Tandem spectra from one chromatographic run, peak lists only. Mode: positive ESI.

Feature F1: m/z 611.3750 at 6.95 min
104.107|2
146.982|3
184.075|5
240.101|2
319.195|2
337.206|2
478.337|2
495.239|2
608.325|2
611.382|100

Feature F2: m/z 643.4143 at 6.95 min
89.063|9
101.066|6
133.088|10
186.128|8
195.115|5
544.836|6
609.310|5
640.418|9
643.422|100

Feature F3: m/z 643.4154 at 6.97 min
89.063|4
133.090|11
147.105|5
159.142|4
184.079|6
186.126|5
223.167|4
640.926|4
643.425|100

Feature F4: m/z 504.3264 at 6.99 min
89.061|6
285.067|5
443.256|7
461.267|60
462.276|24
463.179|5
478.341|10
480.651|6
501.324|14
504.332|100

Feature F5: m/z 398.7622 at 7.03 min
86.098|14
163.017|20
295.198|11
319.196|99
320.201|24
331.215|12
337.206|100
338.208|19
339.224|11
355.207|12

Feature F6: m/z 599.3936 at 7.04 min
101.100|7
103.075|7
133.087|10
177.112|9
403.764|7
506.355|7
596.367|9
596.877|7
597.369|7
599.385|100

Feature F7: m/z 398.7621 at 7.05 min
86.098|13
125.002|13
163.020|18
184.076|6
295.195|16
319.199|100
320.204|30
337.210|88
338.210|27
339.223|6

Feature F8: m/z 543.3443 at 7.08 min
86.099|4
104.109|59
146.985|3
341.306|4
487.283|100
488.284|11
506.363|6
513.811|5
514.312|5
543.348|20

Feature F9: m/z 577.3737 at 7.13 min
87.045|5
89.061|4
205.143|5
319.189|5
574.359|4
575.363|5
577.373|100

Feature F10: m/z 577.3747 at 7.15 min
101.061|8
103.075|7
133.089|5
147.105|4
267.124|6
510.439|4
574.365|5
574.862|4
575.369|6
577.373|100

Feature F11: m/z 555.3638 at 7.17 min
89.060|6
101.105|4
133.088|5
216.922|5
226.947|6
450.290|4
541.374|5
552.352|6
553.344|4
555.362|100

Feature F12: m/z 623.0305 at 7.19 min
351.962|6
393.972|13
413.977|7
415.971|10
455.987|11
475.994|14
477.990|27
540.006|86
558.017|23
623.032|100

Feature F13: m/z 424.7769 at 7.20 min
125.001|14
184.079|14
337.213|10
341.181|10
342.186|10
343.195|100
344.196|16
345.210|33
361.204|16
423.253|18

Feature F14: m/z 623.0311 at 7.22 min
393.971|20
413.981|10
415.973|13
455.989|15
475.993|15
477.990|23
540.006|86
541.011|8
558.016|34
623.032|100

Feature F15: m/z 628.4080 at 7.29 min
177.115|8
258.140|4
625.400|11
626.420|4
626.722|5
628.409|100

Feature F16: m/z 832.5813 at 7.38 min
146.984|37
184.075|100
576.258|19
647.501|21
649.514|34
651.528|33
773.500|35
775.518|20
830.566|34
832.576|51

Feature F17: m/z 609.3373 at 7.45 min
200.952|3
286.993|3
303.207|3
337.198|3
370.899|3
606.400|10
606.892|10
607.330|5
607.390|5
609.339|100

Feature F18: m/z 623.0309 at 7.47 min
184.075|36
393.967|17
415.975|9
455.986|15
475.996|20
477.989|29
540.006|80
541.012|15
558.016|26
623.032|100

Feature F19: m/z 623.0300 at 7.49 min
184.075|24
393.971|17
415.970|8
455.988|11
476.001|11
477.992|20
540.005|66
541.010|12
558.018|28
623.033|100

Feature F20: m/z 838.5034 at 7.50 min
184.075|100
575.503|17
577.521|17
651.534|15
652.532|17
776.579|22
780.548|33
781.554|27
835.597|19
836.663|14

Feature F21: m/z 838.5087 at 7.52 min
146.983|21
184.075|100
776.591|14
780.550|45
782.570|14
834.598|20
835.598|23
835.668|18
836.606|17
836.658|15

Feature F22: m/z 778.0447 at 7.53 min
184.074|68
576.515|13
597.480|32
721.476|100
722.479|27
723.488|21
774.527|14
774.598|25
775.006|15
775.607|13

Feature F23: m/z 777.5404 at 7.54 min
184.075|70
597.494|16
721.476|100
722.481|29
723.483|17
774.494|16
774.547|24
774.614|27
775.006|22
777.534|19

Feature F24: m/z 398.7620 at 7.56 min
86.098|19
125.001|11
163.017|19
295.197|13
313.206|12
319.196|97
320.202|21
337.206|100
338.209|16
339.218|13

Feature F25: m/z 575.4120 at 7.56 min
184.077|6
240.041|5
295.198|6
347.012|5
371.120|7
385.281|5
478.325|7
573.374|7
575.417|100

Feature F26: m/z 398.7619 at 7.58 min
125.002|10
163.017|18
184.075|9
313.208|12
319.197|100
320.198|13
321.210|17
337.206|98
338.208|13
339.221|14

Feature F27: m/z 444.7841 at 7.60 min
90.983|35
165.127|37
295.196|36
319.198|85
331.213|36
337.207|100
338.215|52
357.232|35
426.327|38
426.822|33

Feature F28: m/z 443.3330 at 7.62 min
229.142|5
319.197|7
320.204|6
321.213|6
337.202|10
338.210|5
370.255|6
443.333|100

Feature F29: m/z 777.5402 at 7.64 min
184.074|93
575.510|24
597.486|17
721.477|100
722.479|17
774.546|22
774.603|22
775.562|14
775.621|15
777.534|15

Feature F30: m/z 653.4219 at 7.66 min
89.062|2
122.082|2
129.090|2
319.192|2
343.195|2
377.141|2
412.183|2
478.327|4
490.950|2
653.422|100

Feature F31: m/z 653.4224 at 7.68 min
184.072|11
478.336|3
495.188|3
506.363|3
507.360|3
653.426|100

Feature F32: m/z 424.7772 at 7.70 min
86.098|32
163.017|22
181.026|28
341.181|82
342.182|28
343.195|100
344.200|27
345.214|61
369.211|19
417.314|19

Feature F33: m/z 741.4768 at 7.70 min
184.075|100
239.169|7
257.176|10
313.274|7
427.272|9
599.503|21
600.507|8
603.536|29
604.537|11
741.471|7

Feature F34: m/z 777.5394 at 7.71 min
146.983|9
184.074|86
597.485|25
721.478|100
722.476|39
723.497|12
774.596|26
775.553|8
775.610|12
777.532|11

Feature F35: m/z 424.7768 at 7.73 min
86.099|11
163.018|21
264.271|18
341.180|86
343.196|100
344.198|49
345.211|45
363.216|18
369.211|14
387.274|11

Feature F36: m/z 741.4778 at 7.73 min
184.075|100
185.079|11
313.276|4
314.279|6
599.504|21
600.505|7
603.534|22
604.540|8
605.545|6
741.479|13

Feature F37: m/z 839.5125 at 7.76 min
146.982|25
184.075|98
502.333|17
575.504|17
652.530|27
780.550|100
781.553|26
782.558|44
836.610|17
836.665|20

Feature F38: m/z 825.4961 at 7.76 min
184.073|100
185.079|9
502.327|10
524.311|4
647.503|17
771.490|16
780.553|5
781.101|5
822.644|6
825.491|41

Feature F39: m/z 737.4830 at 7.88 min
133.088|8
184.075|100
185.080|8
186.079|7
406.184|4
599.500|31
600.508|7
734.568|65
735.571|35
737.478|6

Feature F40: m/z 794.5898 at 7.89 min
184.075|100
185.077|7
758.567|9
759.565|5
780.552|18
782.572|6
790.580|7
791.546|5
792.585|22
794.597|30

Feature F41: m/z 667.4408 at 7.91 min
184.075|30
185.077|5
215.124|4
667.435|100

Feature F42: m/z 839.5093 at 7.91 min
146.982|12
184.074|100
577.513|17
651.535|15
780.556|38
782.563|21
783.572|14
836.610|19
836.661|16
839.512|72

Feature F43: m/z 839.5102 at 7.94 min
146.983|13
184.075|88
185.078|14
780.553|35
781.551|15
782.560|17
836.615|21
836.665|14
837.607|13
839.511|100

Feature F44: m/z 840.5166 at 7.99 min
184.075|100
597.481|7
721.475|14
780.549|28
781.553|14
782.563|15
783.563|7
836.617|8
837.634|11
838.500|7

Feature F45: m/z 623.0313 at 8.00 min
331.953|10
393.973|14
415.971|11
455.982|10
475.995|17
477.989|28
540.005|86
541.009|9
558.015|24
623.031|100

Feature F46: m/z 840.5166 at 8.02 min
146.983|10
184.074|100
185.076|9
652.542|10
780.552|27
781.565|11
782.566|21
783.560|15
836.609|10
837.630|10

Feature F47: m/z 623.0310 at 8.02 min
289.944|7
393.970|13
415.972|12
455.989|11
475.994|15
477.989|29
540.006|84
541.015|9
558.017|24
623.030|100

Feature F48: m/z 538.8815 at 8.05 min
319.197|30
320.201|11
321.209|18
337.208|29
339.222|15
398.761|15
399.769|8
478.330|100
479.332|17
536.329|18

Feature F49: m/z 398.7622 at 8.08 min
86.099|15
163.015|13
184.073|13
295.195|17
319.196|80
320.199|30
321.208|44
337.206|100
338.216|21
339.222|38

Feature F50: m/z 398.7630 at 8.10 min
86.098|13
125.002|10
163.018|12
184.075|13
313.204|13
319.196|100
321.211|33
337.206|63
338.207|12
339.217|25

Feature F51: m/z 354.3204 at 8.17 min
82.065|6
86.098|21
98.984|6
109.104|10
125.001|35
166.064|7
184.074|100
185.077|8
264.270|58
265.274|6

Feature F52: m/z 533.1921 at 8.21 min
160.091|3
161.098|49
162.100|11
164.020|3
175.113|27
231.175|100
232.178|24
362.265|4
382.183|51
383.187|12

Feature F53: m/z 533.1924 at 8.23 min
161.096|57
162.102|6
175.114|28
231.175|100
232.178|17
339.249|13
382.184|76
383.186|14
384.175|5
478.325|5

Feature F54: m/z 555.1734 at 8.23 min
184.078|5
194.943|5
222.023|5
307.187|6
404.166|100
405.168|30
406.169|12
478.331|7
552.255|5
555.175|91

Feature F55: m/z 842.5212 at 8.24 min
184.076|100
722.488|15
723.482|17
725.555|25
780.550|29
781.548|20
782.566|47
783.570|18
840.508|20
842.525|17

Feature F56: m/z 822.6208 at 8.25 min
86.098|4
89.062|5
133.087|4
184.075|100
185.080|8
502.320|4
761.521|4
764.599|5
818.599|7
820.620|6

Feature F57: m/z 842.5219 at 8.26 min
146.982|15
184.074|100
666.485|15
721.474|20
780.554|41
781.553|23
782.564|48
783.570|18
840.506|20
842.519|19

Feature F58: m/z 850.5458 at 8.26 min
184.074|100
666.488|11
721.481|17
725.548|16
726.555|15
780.551|48
781.558|22
782.561|37
783.572|17
788.527|11

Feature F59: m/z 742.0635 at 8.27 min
177.113|7
184.075|100
599.503|9
603.535|59
604.539|26
605.552|12
666.483|6
703.570|10
725.556|15
726.559|8

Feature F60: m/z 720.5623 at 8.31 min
86.099|10
133.088|10
146.984|12
147.101|6
184.074|100
185.079|9
542.491|52
543.493|7
577.526|5
666.482|51

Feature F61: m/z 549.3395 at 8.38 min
295.194|12
313.209|10
314.206|7
339.219|5
341.177|10
343.194|8
361.208|8
478.331|13
506.361|14
549.340|100

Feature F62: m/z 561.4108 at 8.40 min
184.075|10
333.167|5
337.240|5
559.126|4
559.413|13
559.509|5
561.414|100

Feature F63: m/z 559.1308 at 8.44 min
86.099|2
207.033|2
282.052|2
311.138|2
357.065|4
559.130|100

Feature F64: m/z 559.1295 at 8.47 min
86.095|6
97.104|6
225.059|5
264.272|5
265.219|5
453.139|5
559.133|100

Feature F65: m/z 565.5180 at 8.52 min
247.167|26
265.247|6
321.204|7
339.252|100
340.254|21
344.199|7
361.202|6
426.316|7
506.360|9
563.439|17

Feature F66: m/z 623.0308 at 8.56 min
393.970|14
413.974|9
415.972|7
455.987|10
475.992|14
477.991|25
540.006|79
541.010|14
558.017|26
623.031|100

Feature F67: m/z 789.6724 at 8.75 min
184.074|100
185.077|9
785.586|13
785.646|5
786.595|33
787.601|18
787.663|13

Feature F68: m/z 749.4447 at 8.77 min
184.074|100
185.076|9
361.273|22
604.532|8
605.548|16
606.550|12
609.531|8
692.492|11
746.565|7
749.440|43

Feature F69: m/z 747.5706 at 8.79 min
184.075|100
185.078|7
361.277|6
385.273|4
602.524|4
603.532|12
604.540|7
605.551|16
606.550|5
609.525|5

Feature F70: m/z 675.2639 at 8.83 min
89.060|16
147.100|6
159.140|8
184.074|20
245.139|6
407.142|42
408.142|6
461.270|8
637.453|6
675.261|100

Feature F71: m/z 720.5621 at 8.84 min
184.074|100
361.273|72
362.278|13
364.260|18
575.501|7
576.507|37
583.511|13
676.269|17
718.531|8
720.564|17

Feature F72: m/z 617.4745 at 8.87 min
393.969|17
413.974|20
415.977|12
455.982|11
476.001|15
477.987|33
540.009|93
558.013|16
615.460|100
617.475|97

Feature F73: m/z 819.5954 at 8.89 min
184.074|100
185.079|11
806.552|8
815.563|12
815.684|15
816.578|17
816.702|14
817.588|7
817.694|6
819.589|17

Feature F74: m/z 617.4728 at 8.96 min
337.235|11
339.250|7
393.971|10
455.983|12
457.980|8
477.990|15
540.007|73
558.020|16
615.458|53
617.473|100

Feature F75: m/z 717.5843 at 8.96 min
89.061|5
133.088|3
177.114|3
184.074|100
213.110|4
239.236|5
387.230|3
575.502|27
576.508|16
577.513|3

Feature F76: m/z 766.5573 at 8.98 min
184.074|100
185.079|16
191.130|7
625.516|14
626.521|13
629.549|8
762.594|17
763.596|23
764.523|10
766.565|25

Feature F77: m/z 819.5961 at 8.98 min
184.073|100
185.076|15
759.531|10
804.554|10
806.562|10
815.563|10
815.682|13
816.586|17
816.689|9
819.592|32

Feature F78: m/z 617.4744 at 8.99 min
337.237|10
339.255|11
415.971|8
455.988|12
475.989|9
477.992|24
540.002|54
558.014|30
615.460|13
617.471|100

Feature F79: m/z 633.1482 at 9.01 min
89.062|2
137.060|2
223.064|3
299.066|2
355.068|2
356.071|1
357.070|6
375.089|2
631.437|3
633.147|100

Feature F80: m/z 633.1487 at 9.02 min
73.048|2
89.061|2
184.076|2
223.062|3
299.062|2
355.073|4
356.072|4
357.071|4
373.088|2
633.148|100

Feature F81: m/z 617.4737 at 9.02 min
337.236|10
339.252|24
340.254|5
393.971|7
475.995|7
477.989|9
540.005|40
558.017|9
615.457|9
617.475|100

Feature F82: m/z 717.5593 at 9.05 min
131.108|5
133.086|7
177.115|7
184.074|100
185.076|9
186.126|7
575.502|28
576.513|7
577.511|5
714.648|5

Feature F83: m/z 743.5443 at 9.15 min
103.076|4
133.088|5
184.074|100
185.077|6
601.519|34
602.522|14
603.539|5
604.529|4
605.548|8
697.528|6

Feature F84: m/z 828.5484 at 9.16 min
86.097|14
146.982|17
184.074|90
645.484|67
646.485|33
647.492|9
769.474|68
770.480|36
771.481|11
828.547|100

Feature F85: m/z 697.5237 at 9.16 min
133.087|5
146.983|16
339.293|5
514.460|100
515.461|41
516.467|6
638.449|88
639.455|46
640.455|9
697.522|57

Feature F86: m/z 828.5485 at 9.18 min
86.098|10
146.983|25
184.074|69
623.500|9
645.486|63
646.487|27
769.475|69
770.476|35
771.486|9
828.547|100

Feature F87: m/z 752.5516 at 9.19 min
184.074|100
361.275|31
362.280|8
387.289|15
388.296|5
390.279|11
609.521|10
610.533|5
697.519|9
750.541|7

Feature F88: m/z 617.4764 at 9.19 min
337.236|47
339.251|56
393.964|17
455.985|21
475.993|21
477.990|33
540.002|98
558.008|37
615.466|17
617.473|100

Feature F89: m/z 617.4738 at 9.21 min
337.234|26
339.248|34
393.972|14
455.987|12
475.990|10
477.988|14
540.003|68
558.016|18
615.461|12
617.472|100

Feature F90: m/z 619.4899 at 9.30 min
337.234|12
339.252|82
340.255|18
455.980|11
475.999|14
477.986|28
540.003|75
558.013|18
617.475|47
619.489|100

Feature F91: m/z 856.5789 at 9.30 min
146.985|11
184.074|100
671.503|9
673.516|47
674.520|31
795.481|11
797.506|36
798.516|13
854.559|19
856.576|84

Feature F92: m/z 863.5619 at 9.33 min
146.985|14
184.074|100
305.980|15
603.534|74
604.542|20
605.535|20
749.518|19
750.511|15
808.580|59
809.582|23

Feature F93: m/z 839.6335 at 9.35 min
184.074|100
185.078|14
653.548|3
835.600|13
836.611|9
837.601|3
839.631|3

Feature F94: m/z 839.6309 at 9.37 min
184.074|100
185.077|14
186.079|3
653.554|3
835.601|13
836.605|7
837.612|2

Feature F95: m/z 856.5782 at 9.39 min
146.982|10
184.074|30
673.517|31
674.516|27
795.495|14
797.505|56
798.513|32
799.509|10
854.560|14
856.577|100

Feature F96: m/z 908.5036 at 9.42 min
86.097|8
184.074|10
267.836|8
283.996|7
303.990|8
305.981|100
723.538|8
808.584|7
906.499|8
908.511|80

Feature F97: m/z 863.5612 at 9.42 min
184.075|100
603.533|60
604.537|26
605.549|20
664.466|20
723.539|27
749.510|17
808.585|53
809.585|18
860.605|27

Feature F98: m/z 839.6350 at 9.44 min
184.074|100
185.077|13
186.079|4
835.599|13
836.606|8
837.612|2

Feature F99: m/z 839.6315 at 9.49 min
184.074|100
185.078|13
186.080|4
835.601|14
836.603|10
837.611|3

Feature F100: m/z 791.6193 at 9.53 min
184.074|100
185.077|12
186.079|3
651.534|11
652.537|4
787.600|49
788.609|53
789.614|23

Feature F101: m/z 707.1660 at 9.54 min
184.075|100
185.077|12
186.080|3
357.064|2
707.165|51

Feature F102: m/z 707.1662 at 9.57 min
125.002|3
184.075|100
185.078|11
186.080|8
705.586|2
707.169|15

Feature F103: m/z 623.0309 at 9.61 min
339.249|6
393.975|8
415.978|7
455.990|11
475.995|16
477.987|19
540.005|75
541.011|7
558.013|19
623.031|100

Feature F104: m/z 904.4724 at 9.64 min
184.072|9
303.987|8
305.980|100
306.982|10
602.247|12
745.462|7
804.556|8
808.577|7
902.475|7
904.472|60

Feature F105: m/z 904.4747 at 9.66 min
133.085|5
184.076|23
283.020|7
303.989|7
305.982|100
306.984|7
526.328|5
602.261|15
819.528|6
904.474|79

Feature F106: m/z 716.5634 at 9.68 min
184.074|100
252.268|12
264.271|38
265.272|12
506.500|7
518.490|25
519.506|7
536.501|17
537.504|7
698.560|8

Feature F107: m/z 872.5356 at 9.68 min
184.076|48
621.494|13
745.470|23
746.496|11
804.546|100
805.554|60
806.566|15
808.576|34
809.585|18
810.596|19

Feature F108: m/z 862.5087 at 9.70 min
146.983|16
184.075|63
599.502|20
603.530|29
604.539|18
745.472|27
746.474|17
801.528|16
804.545|100
805.555|56

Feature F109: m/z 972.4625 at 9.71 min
146.978|8
621.478|12
745.482|19
746.488|11
747.482|7
804.547|100
805.554|52
806.562|30
808.575|27
809.583|19

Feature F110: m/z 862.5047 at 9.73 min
146.983|21
184.075|80
603.531|33
621.480|23
745.473|35
801.529|19
804.547|100
805.553|62
808.591|16
860.625|29

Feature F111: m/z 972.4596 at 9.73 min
587.551|6
621.480|9
622.476|7
745.468|19
746.480|9
804.551|100
805.553|33
806.548|14
807.565|5
808.578|31

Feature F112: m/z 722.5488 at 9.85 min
89.061|5
184.075|89
185.077|6
337.274|20
363.288|10
540.476|5
585.522|4
664.459|7
665.472|4
722.552|100

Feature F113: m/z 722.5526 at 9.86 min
89.062|4
184.075|100
185.077|5
337.271|10
363.287|14
364.285|3
540.468|5
541.497|3
664.466|11
722.551|92

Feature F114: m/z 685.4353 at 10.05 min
123.047|3
125.002|2
184.075|100
185.078|5
208.134|2
683.534|3
685.441|15

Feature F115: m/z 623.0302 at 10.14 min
262.254|19
331.954|8
393.975|8
455.990|10
457.983|7
475.999|8
477.989|16
540.005|74
558.015|21
623.029|100

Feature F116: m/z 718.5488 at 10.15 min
184.074|100
185.082|8
293.142|4
337.272|4
339.288|8
481.347|4
577.518|53
578.530|13
664.474|4

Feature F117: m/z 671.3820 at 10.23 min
184.075|9
203.105|3
249.110|3
264.275|3
283.123|3
351.147|3
537.271|3
668.603|3
669.333|4
671.382|100

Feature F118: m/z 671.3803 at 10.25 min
123.045|5
184.073|17
190.900|4
237.109|4
300.290|4
307.160|3
367.180|6
669.331|6
669.383|4
671.380|100

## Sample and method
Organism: Homo sapiens
Mass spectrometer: maXis
Preparation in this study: Stool extracted overnight at 4 C in 70% methanol with sulfamethoxazole standard, diluted 1:4; Kinetex C18 UPLC, Bruker maxis qTOF, positive mode, data-dependent MS2.
Clinical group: inflammatory bowel disease
Material: blood serum
Title: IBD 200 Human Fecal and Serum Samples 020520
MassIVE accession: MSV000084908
